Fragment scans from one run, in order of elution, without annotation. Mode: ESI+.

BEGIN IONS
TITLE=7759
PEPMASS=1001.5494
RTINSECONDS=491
56.0323 500
72.0818 999
129.1025 999
166.0063 999
184.0807 999
217.1556 999
245.1439 999
255.2175 500
495.4042 500
496.7126 999
571.2534 500
583.9360 500
584.1669 500
731.3259 500
831.2318 999
890.2541 999
900.4264 999
900.5867 999
900.7596 999
903.9216 999
938.3154 999
969.9038 999
979.2883 999
979.4686 999
981.0791 999
987.0131 999
998.1486 999
999.2589 999
END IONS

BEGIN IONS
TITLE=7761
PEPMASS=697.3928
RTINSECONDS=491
84.0467 999
130.0559 500
211.1341 500
240.8784 500
244.1415 500
295.1187 500
309.9133 500
321.2397 500
332.3850 500
337.1523 500
344.1374 500
348.9118 500
371.0594 500
384.0243 500
384.1372 500
389.1888 500
394.1479 500
440.4547 500
442.2320 500
471.5623 500
499.8906 500
507.5805 500
521.7360 500
547.6603 500
551.1091 500
601.3635 999
655.7919 999
655.9719 999
END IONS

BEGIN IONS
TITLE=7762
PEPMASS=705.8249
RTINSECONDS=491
70.0665 157
84.0428 105
86.0986 451
102.0630 105
104.0546 280
106.0539 157
114.0583 105
129.1073 157
157.1395 105
184.0750 105
187.0730 105
226.1310 105
244.1393 105
355.1558 105
440.2983 105
470.2266 105
500.2520 105
530.2094 105
532.3311 105
569.2834 157
570.2764 105
635.3357 105
645.2073 157
655.7811 157
655.9683 157
657.0521 209
700.3372 157
705.8262 999
END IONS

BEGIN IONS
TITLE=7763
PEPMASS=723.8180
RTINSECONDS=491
60.0466 65
102.0616 65
106.0511 203
126.8766 65
129.1089 65
258.1242 65
363.1564 65
635.5447 65
638.7587 65
639.3591 65
653.7457 65
655.5652 97
655.7775 162
655.9827 65
656.1663 65
656.3643 97
658.3749 65
661.1761 130
661.3749 97
661.5737 97
661.7798 65
690.8263 65
694.7399 65
703.5468 65
705.8224 97
705.9681 650
706.1063 999
706.2556 162
END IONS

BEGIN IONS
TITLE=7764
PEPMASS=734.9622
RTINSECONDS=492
60.0499 276
70.0724 276
88.0420 276
106.0568 999
217.0914 276
328.2141 276
635.3499 276
643.3310 276
655.5724 414
655.7775 414
655.9935 414
656.1807 276
656.3787 276
657.7728 276
657.9567 276
658.1550 276
661.1761 276
661.3677 690
661.5881 414
661.7689 552
705.9644 276
707.2420 414
707.4102 414
707.5261 552
707.6793 276
709.6771 414
709.9655 552
710.1115 276
END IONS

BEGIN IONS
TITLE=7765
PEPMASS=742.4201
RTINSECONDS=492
70.0665 225
86.1038 225
129.1089 150
185.0984 75
189.1007 75
197.1329 75
206.1385 75
225.1114 150
242.1233 75
252.1353 75
328.1658 75
330.1776 75
357.1874 75
393.1859 75
429.0706 75
429.2132 75
484.1331 150
546.9731 75
565.8215 75
566.3197 75
570.0381 150
571.2938 75
612.0530 75
625.5402 75
695.2549 150
707.5261 150
709.9579 150
742.4158 999
END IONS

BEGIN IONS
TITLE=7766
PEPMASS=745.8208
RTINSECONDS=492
70.0665 500
84.0828 500
106.0511 999
129.1105 500
193.1984 250
201.0911 250
217.0894 250
290.0584 250
347.3412 250
429.6734 250
430.1367 250
533.2621 250
536.2455 250
544.2091 250
564.6020 250
588.8058 250
606.0389 250
614.7052 250
620.3243 250
629.7758 250
643.3773 250
655.7595 250
655.9647 250
703.0846 500
717.8999 500
742.1592 500
742.4158 999
742.6724 749
END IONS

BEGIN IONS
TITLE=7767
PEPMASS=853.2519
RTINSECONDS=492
69.0725 253
72.0806 380
86.0999 999
146.0703 253
167.0618 127
174.0636 253
184.0693 127
196.9120 127
197.1329 127
203.0328 127
204.0936 127
223.1253 127
259.1639 127
434.3382 127
521.2899 127
583.6406 253
603.4055 253
656.3499 127
657.1422 127
701.3640 253
707.2457 253
707.6756 253
720.8136 253
745.9122 253
823.6198 253
823.8093 253
823.9747 253
827.9612 253
END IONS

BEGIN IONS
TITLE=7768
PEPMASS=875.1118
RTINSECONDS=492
159.9993 500
184.0769 500
186.0844 500
196.9100 500
201.1090 500
221.9220 500
223.0729 500
225.2380 500
326.1754 500
328.8714 500
331.2126 500
379.3813 500
390.7208 500
396.2712 500
402.7121 500
567.5378 999
589.6075 999
616.6335 500
634.3088 500
643.5164 500
704.6096 500
710.5123 500
710.6696 500
746.7491 500
755.2297 500
761.5187 500
823.8093 999
829.9520 999
END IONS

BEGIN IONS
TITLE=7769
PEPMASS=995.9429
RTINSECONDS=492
184.0750 999
197.2533 500
211.1545 500
242.1167 500
247.2940 500
271.3051 500
275.7445 500
319.1952 500
337.9708 500
441.2307 500
442.4892 500
458.6692 500
467.9467 500
470.2327 500
517.0885 500
553.6591 500
580.3011 999
671.5553 500
684.6788 500
715.5785 500
733.7869 500
755.9212 500
765.2347 500
775.9905 500
784.9933 500
799.8365 500
858.6832 500
995.9519 999
END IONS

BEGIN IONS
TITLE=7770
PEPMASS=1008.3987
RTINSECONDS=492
86.1012 295
211.0034 98
215.1370 98
220.2294 98
245.1351 197
259.1594 98
260.1626 98
287.1576 197
289.1018 197
325.1305 783
447.3805 197
451.1695 197
487.1869 999
519.1198 98
649.2510 394
681.0907 98
811.3322 197
900.3378 197
943.5790 197
973.3952 197
982.1843 295
982.2900 197
988.5457 295
995.9297 197
996.1382 394
996.3378 295
996.5508 394
996.7416 197
END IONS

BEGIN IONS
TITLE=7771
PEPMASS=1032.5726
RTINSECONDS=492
173.0120 91
204.0976 182
215.2112 91
222.1063 228
259.8272 91
325.1254 137
352.7603 91
366.1568 91
376.7689 91
384.1730 137
449.0079 91
487.1900 91
535.9689 91
546.2371 182
649.2368 91
708.2963 137
852.3323 91
870.3192 91
982.0125 91
993.1464 182
993.3768 182
993.5451 999
993.7489 182
993.9527 182
997.7446 228
1008.4805 137
1014.4250 182
1032.5575 228
END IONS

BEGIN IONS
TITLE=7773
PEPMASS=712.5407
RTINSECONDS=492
60.0478 381
70.0677 381
75.1090 381
84.0841 381
102.0588 381
106.0540 999
107.0535 381
129.1089 381
161.9590 191
168.0971 191
183.1629 381
187.0808 191
192.0672 191
205.0122 191
206.0660 191
206.8454 191
213.0786 191
217.0998 191
222.1399 191
226.1227 191
325.1864 191
373.1823 191
377.9376 191
424.7065 191
451.4832 191
485.8387 191
655.7742 381
659.1724 572
END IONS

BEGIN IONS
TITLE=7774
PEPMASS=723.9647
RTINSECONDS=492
60.0445 512
70.0677 205
88.0408 205
102.0573 205
106.0511 999
129.1009 205
136.9567 205
217.0874 205
240.1397 205
492.2315 205
635.5485 205
638.7448 205
655.5727 307
655.7706 945
655.9758 307
656.1774 307
656.3862 205
658.5627 205
658.9667 205
661.1801 205
661.3644 409
661.5812 409
661.7728 205
661.9717 205
694.9588 205
695.1107 205
707.5450 307
710.2504 307
END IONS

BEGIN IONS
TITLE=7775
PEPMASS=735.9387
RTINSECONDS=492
70.0677 989
72.0830 166
86.0974 567
106.0497 415
157.1079 166
167.0837 166
169.1355 249
185.1042 249
217.0895 249
240.1440 332
330.1803 166
436.2737 166
452.2779 166
484.2539 166
498.2896 166
540.2921 166
564.0981 332
564.5956 249
610.1182 999
610.3785 332
610.6251 332
610.8752 249
655.7778 249
655.9758 166
656.1810 166
656.7751 166
661.3752 249
724.8947 415
END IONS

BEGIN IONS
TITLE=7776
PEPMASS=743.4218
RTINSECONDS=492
60.0467 500
86.0987 500
185.0966 500
189.1278 250
197.1310 500
211.1546 250
217.0915 250
231.0244 250
237.2952 250
256.1750 250
258.1108 250
259.9293 250
264.1356 250
269.0714 250
271.0206 250
292.9042 250
508.0209 500
564.3585 500
568.3921 500
604.0377 749
610.1321 999
610.3751 749
655.5691 500
656.3790 500
661.3788 500
661.7837 500
684.3739 500
743.4121 749
END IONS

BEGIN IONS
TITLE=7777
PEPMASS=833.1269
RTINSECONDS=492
53.0507 666
185.0698 333
260.1106 333
281.0699 666
287.7368 333
316.2719 333
320.3865 333
417.8414 333
429.0795 333
436.5056 333
436.9843 333
475.5015 333
482.6595 333
485.4887 333
490.0233 333
500.4345 333
570.4881 333
632.6714 333
646.6792 333
647.8376 333
655.9722 333
656.3934 333
679.7017 666
712.5782 333
742.9715 666
743.9257 666
810.7883 666
833.1377 999
END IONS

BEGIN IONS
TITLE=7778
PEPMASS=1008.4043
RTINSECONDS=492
184.0808 106
192.0633 106
206.2133 53
221.0228 53
236.2896 53
241.8370 53
259.1505 53
287.1578 53
289.1044 106
295.0753 53
311.0823 106
325.1332 999
328.2856 53
487.1933 518
643.3527 106
649.2406 600
667.2650 106
811.3286 213
829.3209 106
832.9551 160
833.1174 160
833.2918 106
833.4460 160
833.6326 106
988.7627 160
991.3894 106
1005.1633 106
1005.3593 106
END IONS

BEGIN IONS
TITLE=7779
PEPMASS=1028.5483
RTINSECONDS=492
325.1180 54
512.4684 54
631.8904 54
649.2477 81
677.2527 54
750.3215 54
921.6700 54
982.2772 54
988.5727 54
992.1639 54
992.9299 54
993.1602 81
993.3551 817
993.5588 999
993.7582 526
993.9753 108
1001.9444 54
1005.3459 81
1005.5554 54
1005.7381 54
1005.9343 54
1008.2133 54
1008.4765 54
1008.7220 54
1009.1416 54
1009.3604 54
1017.8526 54
1028.5607 160
END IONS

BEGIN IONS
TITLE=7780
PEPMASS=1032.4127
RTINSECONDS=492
81.9394 88
160.1185 88
163.0644 176
168.0716 88
198.8554 88
204.0977 329
222.1064 741
265.8056 88
284.9543 88
294.2575 88
325.1230 283
357.2859 88
366.1650 176
374.4539 88
384.1649 471
487.1871 220
528.2310 132
546.2341 283
708.2966 132
852.3286 264
870.3527 668
993.1558 220
993.3551 968
993.5588 999
993.7493 855
1013.1323 132
1014.3897 406
1032.4135 804
END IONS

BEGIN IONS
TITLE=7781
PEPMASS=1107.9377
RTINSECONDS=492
70.0700 500
204.0916 500
216.0161 500
285.7330 500
410.3060 500
435.0182 500
546.2177 500
579.6685 250
598.2592 250
599.5490 250
607.9263 250
610.2015 250
722.7131 500
969.2478 500
993.5500 749
993.9620 500
1001.5574 500
1008.1195 500
1014.4389 500
1032.3909 500
1032.5760 999
1032.7477 500
1077.1223 500
1084.2186 500
1089.7278 500
1089.9412 500
1090.5537 500
1106.2267 500
END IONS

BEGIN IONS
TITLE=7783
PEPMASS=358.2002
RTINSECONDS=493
86.1000 80
125.0061 44
175.1277 44
184.0808 999
END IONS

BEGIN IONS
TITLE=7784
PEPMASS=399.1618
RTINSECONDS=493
56.0491 49
97.0324 382
102.0573 302
136.0651 704
145.0344 44
184.0846 78
250.1021 999
298.1128 63
END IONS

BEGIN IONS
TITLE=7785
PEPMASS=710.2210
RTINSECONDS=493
60.0456 393
70.0677 212
84.0828 159
102.0573 243
106.0526 999
129.1041 343
187.0770 106
217.0936 163
635.3466 155
635.5450 220
635.7576 119
638.9543 140
655.5691 159
655.7814 470
655.9794 685
656.1774 686
656.3862 321
656.5734 101
658.1661 103
658.3680 105
661.3752 258
661.5740 364
661.7728 284
661.9717 165
707.3993 129
707.5339 677
707.6796 265
707.8217 264
END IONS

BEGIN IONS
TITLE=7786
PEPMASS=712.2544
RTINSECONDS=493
60.0456 281
70.0689 187
84.0854 281
86.0987 281
102.0602 281
106.0526 999
129.1073 375
217.0895 281
218.0804 187
337.1628 281
415.1913 187
439.2317 187
442.2470 187
635.3466 187
635.5485 375
655.7814 281
655.9686 754
656.1774 468
656.3898 375
658.3680 281
658.9775 375
659.1760 281
661.3608 281
661.5812 281
661.7801 468
664.7733 281
707.5339 281
707.6759 375
END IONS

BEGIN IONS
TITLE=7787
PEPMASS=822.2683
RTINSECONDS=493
86.0987 59
212.1115 59
223.2808 30
226.1163 30
243.2838 59
248.8945 59
281.2090 59
530.8505 30
536.3369 30
553.0973 30
560.3826 30
564.3018 30
578.6978 30
589.1062 30
595.4542 30
603.1814 30
619.3135 30
619.9291 30
621.9954 30
658.9739 59
659.1724 59
659.3817 59
664.3712 59
709.8123 59
712.7433 59
803.4419 59
810.6242 89
822.2615 999
END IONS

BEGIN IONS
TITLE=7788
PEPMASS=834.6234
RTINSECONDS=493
66.0085 36
84.0815 72
169.1044 36
175.0812 36
210.0289 36
210.9709 36
213.1012 36
225.8142 36
226.1269 36
240.1092 36
253.8521 36
254.0940 36
259.1120 72
261.7678 36
363.3146 36
483.7314 36
523.0692 72
567.7356 36
568.0671 36
580.6094 36
591.2982 36
699.9954 72
810.7883 108
822.0761 180
822.2574 180
822.4670 144
822.6645 108
834.6190 999
END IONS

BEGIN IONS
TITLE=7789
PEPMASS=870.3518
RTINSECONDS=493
128.0269 115
204.0916 230
222.1064 342
347.3256 115
347.9545 57
348.1144 57
365.9500 57
366.1543 172
371.0163 57
371.4387 57
384.1759 230
528.2213 115
708.2892 230
827.9656 172
828.1314 115
828.2972 115
828.4550 172
828.6370 115
831.4672 115
834.4403 999
834.6230 564
834.7854 230
834.9559 230
835.1265 230
840.9647 115
852.3327 172
865.7897 172
865.9634 115
END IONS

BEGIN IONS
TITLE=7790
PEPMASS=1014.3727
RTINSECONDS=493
53.9057 666
188.8960 333
204.1017 999
214.0665 333
219.1776 333
220.7721 333
225.9727 333
247.9509 333
256.2649 333
279.1483 333
280.3447 333
325.1332 666
366.1408 999
430.7842 666
488.1429 333
520.0587 333
528.2148 666
529.5270 333
529.9475 333
689.8297 666
690.2726 666
827.7998 666
827.9818 666
828.1274 666
834.4443 666
838.1306 666
852.3615 666
994.9503 666
END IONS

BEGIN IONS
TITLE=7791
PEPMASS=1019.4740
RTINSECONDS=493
139.9897 78
141.1494 78
175.1221 78
179.9966 78
184.0770 78
204.0957 157
211.7821 78
212.8777 78
239.8632 78
256.9966 78
325.8964 78
326.8129 78
332.0599 78
348.9697 78
442.5190 78
451.7042 78
453.4084 78
482.0020 157
485.7395 78
524.0790 78
527.1011 78
532.4773 78
648.8432 78
663.3609 78
670.3725 78
994.9414 157
1014.3583 512
1019.4763 999
END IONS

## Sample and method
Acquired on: ABI Sciex 6600 TripleTOF
Run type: pooled QC
This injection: sample source: MCF-7 cell; treatment: quality control; material: Breast cancer cells; chromatography: Reversed phase; ACQUITY UPLC BEH Amide (100 x 2.1mm,1.7um)
Data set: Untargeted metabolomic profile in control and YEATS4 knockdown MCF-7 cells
